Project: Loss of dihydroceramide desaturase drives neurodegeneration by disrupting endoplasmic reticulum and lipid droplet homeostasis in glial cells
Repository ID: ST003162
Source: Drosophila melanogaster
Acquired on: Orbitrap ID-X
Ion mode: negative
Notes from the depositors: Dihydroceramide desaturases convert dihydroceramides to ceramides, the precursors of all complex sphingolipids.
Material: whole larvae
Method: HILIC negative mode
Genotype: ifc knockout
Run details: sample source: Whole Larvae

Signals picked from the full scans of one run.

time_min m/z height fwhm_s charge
3.32 96.977 2.1e4 40 -
3.33 179.056 8.7e4 6 -
3.33 152.023 1.6e4 17 -
3.34 132.868 6.4e4 10 -
3.34 116.025 4.9e4 5 -
3.34 108.020 4.7e4 3 -
3.34 76.970 4.2e4 5 -
3.34 99.009 3.8e4 15 -
3.34 157.052 3.3e4 4 -
3.34 187.003 2.4e4 16 -
3.34 196.065 1.7e4 8 -
3.35 179.056 7.7e4 3 -
3.36 83.025 8.1e4 8 -
3.36 147.045 8.0e4 6 -
3.38 108.020 4.7e4 3 1
3.38 88.040 4.6e4 10 1
3.38 130.041 2.2e4 5 -
3.39 91.030 3.3e4 5 -
3.41 76.970 4.2e4 4 -
3.42 108.020 4.9e4 2 -
3.42 99.009 4.6e4 13 -
3.42 136.052 1.8e4 102 -
3.43 178.051 1.6e5 4 -
3.43 135.945 1.2e5 7 -
3.43 179.056 9.1e4 5 -
3.43 141.021 5.7e4 5 -
3.43 138.031 5.2e4 44 -
3.43 147.045 9.7e4 7 -
3.43 196.065 2.2e4 10 -
3.44 108.020 5.0e4 4 -
3.44 157.052 3.1e4 10 1
3.45 228.994 2.0e5 17 -
3.45 178.051 1.5e5 5 -
3.45 200.048 7.2e4 17 1
3.45 132.868 6.2e4 5 -
3.45 116.025 5.0e4 16 -
3.45 172.063 2.6e4 51 -
3.46 99.020 3.7e4 5 -
3.46 159.031 2.7e4 12 -
3.49 165.075 1.6e5 4 -
3.49 135.945 1.1e5 6 -
3.49 83.025 8.5e4 2 -
3.49 130.041 1.8e4 4 -
3.49 91.030 3.4e4 5 -
3.49 121.051 1.9e4 11 -
3.50 83.025 7.4e4 3 -
3.51 141.021 5.3e4 3 -
3.51 156.041 2.1e4 46 -
3.51 157.027 1.4e4 11 -
3.52 97.041 8.4e4 19 -
3.52 132.868 5.5e4 4 -
3.52 110.940 3.9e4 4 -
3.52 141.031 3.0e4 29 -
3.52 225.025 1.9e4 10 -
3.55 88.040 4.0e4 4 -
3.55 157.052 2.8e4 8 -
3.55 135.945 9.5e4 4 -
3.55 141.021 5.0e4 2 -
3.55 130.041 1.7e4 2 -
3.56 92.928 5.1e4 18 -
3.56 94.925 3.6e4 68 -
3.56 91.030 3.1e4 16 -
3.60 88.040 4.2e4 12 -
3.60 152.048 2.7e4 10 -
3.61 141.021 5.1e4 4 -
3.62 142.999 4.8e4 3 -
3.62 107.025 3.0e4 41 -
3.62 70.946 2.2e4 10 -
3.62 72.943 1.8e4 11 -
3.63 199.038 1.3e5 13 1
3.63 132.868 5.7e4 6 -
3.63 99.009 4.9e4 5 -
3.63 163.061 2.5e4 14 -
3.64 135.945 8.3e4 5 -
3.64 111.009 2.4e4 31 -
3.64 168.041 1.3e4 10 -
3.65 129.019 7.6e4 20 -
3.65 92.928 5.4e4 11 -
3.65 196.065 2.2e4 5 -
3.65 198.954 1.9e4 22 -
3.65 169.098 1.4e4 52 -
3.65 140.976 1.2e4 9 -
3.67 97.041 7.5e4 36 -
3.67 142.999 6.6e4 4 -
3.67 305.018 2.9e4 26 -
3.67 178.051 1.9e5 3 -
3.67 441.117 3.5e4 11 -
3.67 111.009 3.1e4 14 -
3.67 159.031 2.6e4 5 -
3.67 130.041 1.9e4 2 1
3.67 142.973 1.3e4 10 -
3.68 248.060 1.2e4 25 -
3.69 208.986 1.2e5 47 1
3.69 129.019 8.0e4 36 1
3.69 141.021 5.7e4 5 -
3.69 134.074 2.2e4 5 -
3.69 228.010 1.4e4 17 -
3.69 443.114 1.3e4 6 -
3.70 131.091 5.5e4 3 -
3.70 90.010 3.9e4 4 -
3.70 208.935 2.0e4 49 -
3.71 99.009 6.3e4 13 -
3.71 141.031 2.8e4 24 -
3.71 112.988 1.3e4 19 -
3.71 134.895 9.3e4 5 -
3.71 142.999 6.5e4 14 1
3.71 181.052 1.3e4 103 -
3.72 178.051 2.1e5 21 -
3.72 864.989 1.5e4 5 3
3.73 135.031 9.7e4 3 -
3.73 157.052 2.3e4 2 -
3.73 840.003 1.3e4 3 1
3.74 98.967 9.6e4 49 -
3.74 141.021 6.2e4 16 -
3.74 121.041 4.3e4 14 -
3.74 229.997 2.4e4 15 -
3.75 92.025 5.3e4 27 -
3.75 226.013 3.8e4 18 -
3.75 173.488 2.1e4 5 -
3.75 196.065 1.6e4 2 -
3.75 864.655 2.0e4 5 -
3.75 840.337 1.5e4 7 3
3.76 304.053 1.2e5 12 -
3.76 268.071 8.3e4 13 -
3.76 506.165 2.3e4 5 -
3.76 535.154 2.0e4 3 -
3.76 269.055 1.4e4 10 -
3.76 214.028 1.3e4 18 -
3.77 571.132 1.3e5 8 1
3.78 157.052 2.6e4 3 1
3.79 164.072 1.6e5 4 -
3.79 179.056 1.1e5 13 -
3.79 134.895 8.4e4 11 -
3.79 134.074 3.6e4 9 -
3.79 366.082 2.5e4 11 -
3.81 269.078 4.9e4 12 -
3.81 572.135 3.1e4 5 -
3.81 535.155 2.7e4 6 -
3.81 255.033 1.6e4 8 3
3.81 315.023 1.2e4 7 -
3.82 132.868 5.2e4 18 -
3.82 573.130 4.4e4 9 1
3.82 134.047 3.7e4 25 -
3.82 157.052 2.9e4 5 -
3.83 254.698 7.4e4 7 -
3.83 487.649 2.7e4 6 2
3.83 173.489 2.5e4 13 -
3.83 486.643 1.9e4 6 2
3.83 178.064 1.8e4 9 -
3.83 102.020 1.3e4 75 -
3.84 89.024 1.6e5 3 -
3.84 202.084 3.2e4 10 -
3.84 279.039 2.9e4 2 -
3.84 487.652 2.7e4 4 1
3.84 123.902 2.6e4 20 -
3.84 506.167 2.6e4 11 1
3.84 136.071 1.3e4 14 -
3.84 267.067 4.8e4 9 -
3.84 306.050 3.8e4 12 -
3.84 202.070 3.4e4 5 -
3.84 194.082 2.5e4 2 -
3.84 344.035 2.1e4 5 -
3.84 500.658 1.6e4 9 2
3.84 108.020 1.4e4 3 -
3.85 166.064 5.6e4 11 1
3.85 152.996 5.3e4 11 -
3.86 256.094 6.4e4 5 1
3.86 112.986 4.9e4 34 -
3.87 180.060 2.9e4 3 -
3.87 196.065 1.5e4 2 -
3.88 98.967 9.4e4 2 -
3.88 388.172 3.5e4 6 1
3.88 134.074 2.8e4 5 -
3.88 130.957 2.2e4 48 -
3.88 202.055 2.0e4 6 -
3.88 258.057 1.7e4 6 -
3.88 156.067 1.2e4 4 -
3.88 227.023 1.2e4 12 -
3.88 149.045 1.2e5 2 -
3.88 174.077 6.4e4 4 -
3.88 173.057 6.1e4 5 1
3.88 233.078 3.7e4 6 1
3.88 130.084 2.0e4 8 -
3.88 168.061 1.9e4 11 -
3.88 134.061 1.7e4 86 -
3.88 124.988 1.6e4 6 -
3.88 342.567 1.6e4 4 -
3.89 98.967 1.0e5 9 -
3.89 205.083 8.8e4 2 1
3.89 187.098 6.3e4 6 1
3.89 278.125 5.9e4 5 -
3.89 155.046 2.6e4 8 -
3.89 295.130 1.3e4 5 -
3.89 164.012 1.3e4 33 -
3.89 196.038 1.3e4 6 -
3.89 686.144 1.3e4 4 -
3.89 126.935 1.3e4 6 -
3.90 173.009 1.9e5 6 1
3.90 255.110 2.5e4 5 -
3.90 251.078 1.9e4 6 -
